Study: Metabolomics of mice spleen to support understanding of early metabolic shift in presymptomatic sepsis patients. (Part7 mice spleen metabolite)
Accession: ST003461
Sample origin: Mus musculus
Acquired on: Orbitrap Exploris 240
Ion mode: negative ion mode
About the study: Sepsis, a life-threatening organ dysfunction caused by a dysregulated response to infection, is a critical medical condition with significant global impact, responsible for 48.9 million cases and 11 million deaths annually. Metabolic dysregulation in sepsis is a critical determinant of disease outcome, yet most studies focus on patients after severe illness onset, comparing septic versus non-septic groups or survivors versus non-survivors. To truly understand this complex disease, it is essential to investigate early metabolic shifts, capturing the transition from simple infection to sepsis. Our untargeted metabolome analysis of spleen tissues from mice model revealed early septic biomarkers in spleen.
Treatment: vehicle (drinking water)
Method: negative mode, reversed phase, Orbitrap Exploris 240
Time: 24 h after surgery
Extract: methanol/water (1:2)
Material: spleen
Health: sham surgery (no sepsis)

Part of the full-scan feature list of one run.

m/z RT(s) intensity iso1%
89.024 253 4.7e5 -
219.081 253 3.1e5 -
403.087 253 2.4e5 15
419.082 253 1.1e5 -
333.977 253 5.8e4 -
474.092 254 4.5e5 20
428.086 254 2.9e5 20
235.076 254 2.2e5 13
317.998 254 1.6e5 -
128.878 254 1.1e5 -
307.969 254 1.0e5 -
349.868 254 1.0e5 23
392.945 254 7.1e4 -
102.949 254 3.2e5 -
342.997 254 2.3e5 -
160.842 254 2.2e5 -
162.839 254 2.0e5 -
136.910 254 1.7e5 -
126.881 254 1.6e5 -
447.131 254 1.5e5 -
389.003 254 1.2e5 -
172.868 254 9.3e4 -
332.968 254 8.0e4 -
287.987 254 7.5e4 -
164.836 254 6.9e4 -
158.908 254 6.4e4 -
213.918 254 6.3e4 -
187.861 254 6.2e4 -
362.042 255 1.6e5 13
352.013 255 1.3e5 -
162.893 255 9.3e4 -
133.907 255 6.2e4 -
341.984 256 1.0e5 -
179.936 256 8.9e4 -
343.981 256 6.1e4 -
360.062 256 1.3e5 17
274.973 257 3.2e5 9
130.051 257 2.6e5 -
234.956 257 1.8e5 -
279.954 257 1.6e5 -
264.945 257 1.4e5 -
325.959 257 9.4e4 -
88.040 257 7.8e4 -
380.886 257 7.1e4 -
516.925 257 6.7e4 -
136.028 257 6.3e4 -
302.942 257 5.9e4 -
470.919 257 5.7e4 -
587.353 258 1.6e5 -
117.019 258 2.9e5 -
217.083 258 1.8e5 -
239.903 258 1.7e5 -
173.093 258 9.4e4 -
808.419 259 1.3e5 37
251.913 259 7.7e4 -
241.884 259 7.7e4 -
261.942 259 7.5e4 -
128.878 260 9.8e4 -
257.914 260 7.8e4 -
219.863 260 7.7e4 -
223.902 260 7.4e4 -
248.904 260 7.2e4 -
238.875 260 6.9e4 -
234.927 260 5.8e4 -
160.842 260 2.9e5 -
221.842 260 9.9e4 -
256.956 260 9.7e4 -
303.914 260 6.5e4 -
185.845 260 5.7e4 -
129.867 260 5.5e4 -
162.839 261 2.9e5 3
229.874 261 2.3e5 -
197.902 261 2.1e5 -
205.840 261 1.9e5 -
336.859 261 1.8e5 10
180.900 261 1.8e5 -
126.881 261 1.6e5 -
219.845 261 1.6e5 -
136.910 261 1.5e5 -
170.871 261 1.4e5 -
155.874 261 1.3e5 -
307.856 261 1.1e5 -
172.868 261 9.0e4 -
183.848 261 8.6e4 -
199.899 261 8.2e4 -
157.872 261 8.1e4 -
161.850 261 7.4e4 -
231.871 261 7.4e4 -
153.913 261 7.2e4 -
163.847 261 7.1e4 -
238.858 261 6.8e4 -
209.834 261 6.6e4 -
326.830 261 6.4e4 -
248.887 261 5.8e4 -
182.897 261 5.7e4 -
255.822 261 5.6e4 -
207.837 262 2.0e5 -
180.973 262 9.9e4 -
187.861 262 9.0e4 -
511.793 262 8.0e4 -
465.787 262 7.0e4 32
395.241 262 3.3e5 -
341.984 263 4.6e5 20
352.013 263 4.2e5 -
315.204 263 3.3e5 -
407.009 263 1.9e5 -
569.102 263 1.4e5 -
354.010 263 1.1e5 -
362.011 263 1.1e5 -
396.980 263 9.8e4 -
340.076 263 9.5e4 -
137.036 263 9.1e4 -
316.036 263 7.6e4 -
306.008 263 6.7e4 -
226.083 264 4.8e5 -
244.130 264 3.8e5 10
272.089 264 3.3e5 -
376.079 264 2.3e5 -
488.158 264 2.1e5 -
345.214 264 2.1e5 -
307.015 264 1.9e5 6
317.044 264 1.9e5 12
245.060 264 6.7e4 -
243.099 264 6.4e4 -
542.078 264 6.3e4 -
401.215 264 5.6e4 -
331.112 264 4.7e5 14
480.214 264 3.9e5 -
497.111 264 2.5e5 21
358.047 264 2.0e5 -
188.941 264 1.6e5 14
487.082 264 1.5e5 31
367.000 264 1.4e5 -
218.117 264 1.4e5 -
443.232 264 1.3e5 -
452.113 264 1.0e5 -
229.937 264 1.0e5 -
157.931 264 9.5e4 -
185.947 264 9.2e4 -
425.922 264 7.5e4 -
155.119 264 7.4e4 -
175.942 264 7.0e4 -
141.936 264 6.1e4 -
143.119 264 5.8e4 -
324.989 265 4.6e5 -
325.997 265 4.0e5 13
461.065 265 2.7e5 -
215.104 265 2.6e5 10
506.063 265 2.5e5 -
460.057 265 1.8e5 -
483.928 265 1.6e5 47
315.968 265 1.4e5 -
305.939 265 1.2e5 -
451.037 265 1.1e5 -
370.994 265 8.9e4 -
334.005 265 8.0e4 -
307.936 265 7.8e4 -
143.952 265 7.1e4 -
437.922 265 6.0e4 -
302.136 266 2.0e5 -
323.113 266 1.3e5 -
314.961 266 6.2e4 -
349.868 266 9.1e4 17
386.113 266 7.3e4 -
731.383 266 6.6e4 -
341.956 266 5.8e4 -
231.099 267 2.8e5 8
349.988 267 2.6e5 -
217.083 267 1.7e5 -
339.959 267 1.6e5 -
213.088 267 1.5e5 -
329.930 267 1.1e5 -
331.927 267 6.6e4 -
304.990 267 5.6e4 -
185.057 267 5.6e4 -
364.003 268 4.1e5 12
653.317 268 3.8e5 33
353.974 268 2.8e5 10
316.036 268 2.2e5 -
306.008 268 2.1e5 -
173.093 268 1.9e5 -
343.946 268 1.6e5 -
345.943 268 1.1e5 33
343.210 268 7.8e4 -
317.998 268 7.5e4 -
308.977 268 7.3e4 -
344.953 268 6.0e4 -
319.006 268 5.6e4 -
408.086 268 7.9e4 -
274.104 268 6.4e4 -
453.084 268 6.3e4 -
132.868 269 2.9e5 -
134.865 269 1.9e5 -
126.881 269 1.9e5 -
136.910 269 1.9e5 -
180.900 269 1.6e5 -
170.871 269 1.4e5 -
128.878 269 1.0e5 -
172.868 269 9.6e4 -
157.872 269 8.8e4 -
